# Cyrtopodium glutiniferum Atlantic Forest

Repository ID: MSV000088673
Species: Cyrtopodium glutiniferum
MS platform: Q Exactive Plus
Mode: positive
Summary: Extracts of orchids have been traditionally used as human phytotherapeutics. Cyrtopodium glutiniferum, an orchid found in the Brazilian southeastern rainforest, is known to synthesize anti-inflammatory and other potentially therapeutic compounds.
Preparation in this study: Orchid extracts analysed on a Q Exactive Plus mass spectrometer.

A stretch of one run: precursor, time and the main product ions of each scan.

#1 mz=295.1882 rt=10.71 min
295.1882 100
278.1394 1
232.1334 2
184.0192 2
120.0656 2
107.0857 1
102.0555 1
95.0859 1
88.0762 1
74.0607 1

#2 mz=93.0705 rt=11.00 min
93.0706 85
91.0549 100
81.0342 4
66.0472 9
65.0395 9
53.0395 42

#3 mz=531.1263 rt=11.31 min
531.1276 100
425.0875 3
264.0364 1
263.0323 10
107.0497 13

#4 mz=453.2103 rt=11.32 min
453.2119 96
436.2348 7
349.2019 6
107.0497 100

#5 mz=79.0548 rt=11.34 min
79.0550 100
77.0392 5
53.0395 63
53.0031 28
51.0238 6

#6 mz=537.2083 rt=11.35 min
273.1700 18
255.1594 16
237.1487 5
137.0600 11
107.0497 100

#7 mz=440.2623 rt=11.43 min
440.2647 100
397.1842 63
369.2261 11
355.1733 21
351.2150 8
289.0537 23
263.1985 11
261.1825 8
203.0531 19
201.0374 13

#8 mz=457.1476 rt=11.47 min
457.1469 100
373.1833 3
277.1421 4
191.1429 4
137.0962 3
133.1018 4
86.0972 9
84.0815 9

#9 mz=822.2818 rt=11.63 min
445.1333 8
283.0812 7
265.0720 6
205.0472 6
139.0394 4
138.0634 6
137.0600 100
121.0289 67

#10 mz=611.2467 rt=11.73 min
611.2490 100
414.1671 4
336.1245 2
261.1134 3
190.0604 2
189.0534 9
159.0419 11
151.0404 2
107.0503 2
72.0818 2

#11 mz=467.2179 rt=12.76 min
467.2199 87
450.2477 5
406.2575 10
349.2009 5
332.1683 7
331.1653 30
271.1453 5
138.0638 7
137.0601 100
122.0367 4

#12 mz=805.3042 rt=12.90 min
805.3037 100
425.1589 7
397.1639 5
205.0478 9
181.0503 2
176.0404 5
175.0370 49
159.0419 26
137.0602 2

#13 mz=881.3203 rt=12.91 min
881.3174 100
655.2334 6
471.1637 18
429.1544 23
415.1395 22
249.0716 6
232.0708 19
218.0554 10
205.0476 49
137.0598 16

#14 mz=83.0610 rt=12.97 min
83.0611 100
56.0504 10
55.0551 8

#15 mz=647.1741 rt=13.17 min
647.1749 100
389.1618 5
361.1654 4
263.0328 4
193.0868 2
181.0504 6
167.0707 20
138.0636 2
137.0601 23
107.0497 2

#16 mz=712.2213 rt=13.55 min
515.1815 9
514.1768 31
352.1005 35
279.0845 7
247.0576 27
177.0549 9
176.0411 11
175.0374 36
138.0635 8
137.0601 100

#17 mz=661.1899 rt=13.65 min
661.1909 100
525.1381 2
263.0325 3
175.0164 1
138.0632 2
137.0601 23
108.0531 2
107.0497 7

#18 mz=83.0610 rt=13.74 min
83.0611 100
56.0503 9
55.0551 6

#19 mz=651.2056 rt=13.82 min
651.2034 85
456.1423 11
275.1134 5
230.0551 6
137.0600 100
113.0602 14

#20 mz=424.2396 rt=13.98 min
424.2381 100
406.2552 2
289.0519 1
205.0573 2
204.0567 10
203.0530 20
202.0400 1
201.0375 3
188.0703 1
93.0701 3

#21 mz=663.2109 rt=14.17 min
663.2051 100
210.0845 24
209.0810 61
192.0735 12
191.0707 19
181.0507 16
177.0545 9
167.0707 15
149.0591 12
137.0590 9

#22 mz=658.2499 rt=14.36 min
325.1079 12
181.0497 6
137.0598 13
108.0529 4
107.0497 100

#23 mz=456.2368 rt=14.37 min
389.9557 62
375.7984 60
331.0304 62
308.1590 56
295.0948 100
215.0816 98
159.1839 55
127.0392 58
121.1018 64
93.0702 76

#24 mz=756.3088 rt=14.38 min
247.1198 5
108.0529 12
107.0497 100
85.0653 4
57.0707 5

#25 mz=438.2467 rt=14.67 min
438.2434 100
421.2389 3
420.2358 12
377.2491 2
376.2470 10
351.2148 7
334.2069 3
333.2041 19
235.1687 2
128.0324 2

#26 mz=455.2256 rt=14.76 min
455.2214 100
437.2665 10
393.2814 11
351.1220 37
304.0724 7
256.9117 8
123.0420 7
85.0290 6
79.0844 6
70.0660 6

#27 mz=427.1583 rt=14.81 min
427.1564 100
421.3519 4
381.1508 7
169.0470 4
120.0658 8
100.0761 9
83.0862 8
83.0496 4
81.0702 4
72.0816 7

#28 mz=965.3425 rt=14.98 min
965.3424 100
740.2688 7
739.2598 7
725.2458 5
721.2528 4
351.2159 4
307.1160 13
293.0999 12
218.0562 4
205.0475 39

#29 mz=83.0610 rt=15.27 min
83.0611 100
56.0504 10
55.9290 1
55.0551 8

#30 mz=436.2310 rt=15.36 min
418.2189 100
414.0463 63
149.0235 61
144.1771 55
113.0607 66
97.0651 57
85.0293 67
81.0704 65
79.0548 56
69.0706 69

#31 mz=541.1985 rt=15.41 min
541.1987 36
302.1228 12
301.1200 100

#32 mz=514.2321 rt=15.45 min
514.2253 100
496.2145 5
353.2256 5
330.1469 1
215.8357 1
183.8643 1

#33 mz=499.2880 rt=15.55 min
499.2918 100
381.2086 4
353.2284 6
312.0301 4
225.8452 4
211.0798 4
157.8933 4
130.0652 4
126.0918 4
72.0815 7

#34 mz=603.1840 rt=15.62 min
603.1818 100
556.7051 5
408.1163 7
378.1143 5
375.1618 4
264.8314 4
137.0597 5
107.0496 5
55.0548 3

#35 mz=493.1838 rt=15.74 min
493.1841 100
179.0709 1
162.1015 1
160.0454 1
159.0420 14
137.0597 3
105.0705 1
91.0546 2

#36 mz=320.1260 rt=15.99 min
320.1262 100
303.1582 2
302.1764 2
177.0548 3
135.1169 2
121.1008 2
119.0856 2
99.0447 2
95.0861 2
67.0549 2

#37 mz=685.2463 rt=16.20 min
685.2460 100
668.3257 6
624.3349 10
599.3017 10
581.2923 19
355.1367 39
354.2329 13
247.0584 21
137.0597 12
107.0499 36

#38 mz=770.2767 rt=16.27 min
770.2783 100
719.0043 7
718.8901 9
706.4010 8
440.1444 8
343.3759 7
336.1234 12
186.0519 10
100.8605 5
64.9655 6

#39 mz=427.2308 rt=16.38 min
427.2245 100
295.2274 7
274.7089 4
264.8766 3
221.9372 3
100.0762 4
97.1016 3
95.0862 7
93.0702 5
91.0545 3

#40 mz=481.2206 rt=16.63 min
481.2226 100
472.7278 3
335.2193 3
310.8338 3
136.0604 2
118.0763 2
99.0441 3
97.0652 4
81.0701 3

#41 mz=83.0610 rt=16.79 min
83.0611 100
56.0503 11
55.0577 1
55.0550 6

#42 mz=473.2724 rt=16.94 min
473.2736 100
414.7775 2
356.9994 2
312.2253 3
311.2206 16
203.0529 5
125.0961 2
123.0420 3
107.0845 2
87.8998 2

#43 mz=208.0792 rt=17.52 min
208.0790 26
162.0076 10
152.0167 48
149.0599 7
143.9971 44
138.9917 7
125.9864 6
120.9813 32
102.9708 37
84.9603 100

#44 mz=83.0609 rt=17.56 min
83.0611 100
56.0504 10
55.0550 6

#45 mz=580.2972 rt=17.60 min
580.2952 100
449.2015 6
345.1550 7
259.1168 11
217.0433 6
173.0810 9
155.0702 30
149.0189 8
87.0444 9
69.0343 69

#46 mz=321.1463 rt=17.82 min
321.1443 100
304.1927 2
303.1580 3
158.0972 1
107.0867 1
95.0854 2
91.0541 1
81.0703 3
67.0547 2

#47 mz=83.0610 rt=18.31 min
83.0611 100
62.0581 1
56.0503 7
55.0551 5
52.0781 1

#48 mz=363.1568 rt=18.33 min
363.1542 100
346.2404 7
275.2018 6
145.1009 4
133.1011 5
119.0857 5
95.0858 5
90.0554 6
81.0703 6
79.0546 5

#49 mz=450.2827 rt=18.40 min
450.2843 100
432.2377 7
393.1912 2
352.2198 9
351.2144 36
333.2018 2
276.3063 2
272.9105 2
141.1274 2
73.0656 2

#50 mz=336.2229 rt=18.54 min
336.2219 100
319.2462 5
144.0809 6
121.1017 5
109.0650 5
107.0857 5
107.0494 6
95.0860 5
81.0706 8
80.9485 5

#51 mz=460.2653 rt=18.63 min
460.2657 100
417.2410 20
416.2952 4
416.2395 72
398.2290 10
286.1395 13
120.0035 5
62.9826 13

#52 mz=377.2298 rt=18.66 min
377.2307 100
360.2562 2
296.2306 2
121.1019 1
120.0661 2
105.0700 2
102.0554 2
97.0653 2
83.0859 1
81.0705 2

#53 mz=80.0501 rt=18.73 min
80.0502 100
54.0347 13
53.0395 31
53.0030 4

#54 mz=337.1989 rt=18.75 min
337.1985 100
259.2078 2
249.2185 2
188.9696 2
162.8947 2
144.0810 4
119.0857 2
101.0600 3
95.0863 3
80.9488 2

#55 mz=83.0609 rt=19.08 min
83.0610 100
56.0504 11
55.0551 3

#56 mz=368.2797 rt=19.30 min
368.2837 58
350.2695 25
322.2743 14
279.2319 14
109.1015 21
95.0861 29
93.0703 13
90.0557 100
81.0704 32
69.0706 14

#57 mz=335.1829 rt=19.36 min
335.2199 27
335.1826 100

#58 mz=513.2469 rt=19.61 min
513.2463 100
203.8867 2
202.8289 2
181.8286 2
97.0655 3

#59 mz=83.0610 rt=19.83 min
83.0611 100
71.5817 1
57.2140 1
56.0503 10
55.0550 2
54.3807 2
53.8155 1

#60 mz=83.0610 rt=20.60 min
83.0611 100
58.2813 1
56.0503 12
55.0550 2

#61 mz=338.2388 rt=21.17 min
278.0523 53
109.1012 69
95.0861 73
79.0550 50
69.0707 48
59.0499 100
58.9990 39

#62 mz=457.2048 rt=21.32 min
457.1990 36
327.1449 5
292.1329 27
197.0787 9
193.0836 5
165.0517 5
138.0609 6
137.0576 100
123.0421 63
121.0629 35

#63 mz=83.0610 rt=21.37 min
83.0611 100
72.3015 2
71.5386 2
60.8819 2
59.5546 2
56.0502 13
55.0550 4
50.7055 2

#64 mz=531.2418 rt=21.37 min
531.2411 78
341.1592 9
211.0939 28
197.0785 22
179.0681 20
151.0735 9
137.0578 83
123.0422 100
121.0621 35
73.0289 8

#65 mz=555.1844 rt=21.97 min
555.1845 100
454.3307 1
200.1316 1
181.0825 1
89.0603 2
68.9468 1

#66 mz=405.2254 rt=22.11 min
405.2218 100
388.2466 3
257.2790 2
133.1019 2
109.1012 2
95.0856 2
93.0701 2
67.0549 2
58.0349 2
51.9032 1

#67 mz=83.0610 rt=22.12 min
83.0610 100
56.0503 7
55.0552 4
51.9415 3

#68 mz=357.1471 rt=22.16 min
357.1469 100
341.1802 3
317.1361 5
131.0854 3
119.0853 3
105.0702 3
95.0858 4
93.0705 3
81.0706 3
73.0292 3

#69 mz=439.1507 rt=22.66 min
439.1514 12
372.1667 25
371.1635 100
240.1531 5
239.1479 5
89.0603 12

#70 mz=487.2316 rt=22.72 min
487.2321 100
408.2792 1
407.2776 2
367.2834 3
142.9388 18
73.0291 2

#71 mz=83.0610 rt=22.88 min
83.0611 100
56.0501 10
55.0552 7
50.9065 5

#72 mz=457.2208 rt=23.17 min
457.2211 100
377.2655 6
337.0335 5
325.7100 5
142.9386 28

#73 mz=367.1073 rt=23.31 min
367.1071 100
326.2297 7
265.1875 3
109.1015 6
107.0854 5
97.1009 4
93.0703 5
91.0544 3
81.0704 5
69.0709 4

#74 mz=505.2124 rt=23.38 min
505.2128 100
478.2197 3
477.2188 12
476.2044 2
475.2010 4
402.1709 7
385.1685 5
342.1135 1
227.2009 25
90.9771 1

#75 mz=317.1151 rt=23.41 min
317.1154 100
301.7886 4
208.9154 4
164.9201 7
91.9952 4
85.1017 4
69.0704 7
55.0550 3

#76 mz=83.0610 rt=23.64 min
83.0611 100
75.8520 4
73.6521 4
56.0503 8
51.7606 4

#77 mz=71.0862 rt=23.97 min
64.1452 11
63.1001 10
59.7867 9
57.8987 9
57.0581 63
56.0502 15
55.0552 100
55.0186 13
53.0030 58

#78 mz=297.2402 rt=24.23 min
297.2414 100
280.0780 3
279.2301 5
279.0735 5
256.2641 4
137.1326 2
95.0860 5
81.0704 4
60.0814 3
57.0707 3

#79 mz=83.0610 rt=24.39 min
83.0611 100
56.0501 6
54.6413 4
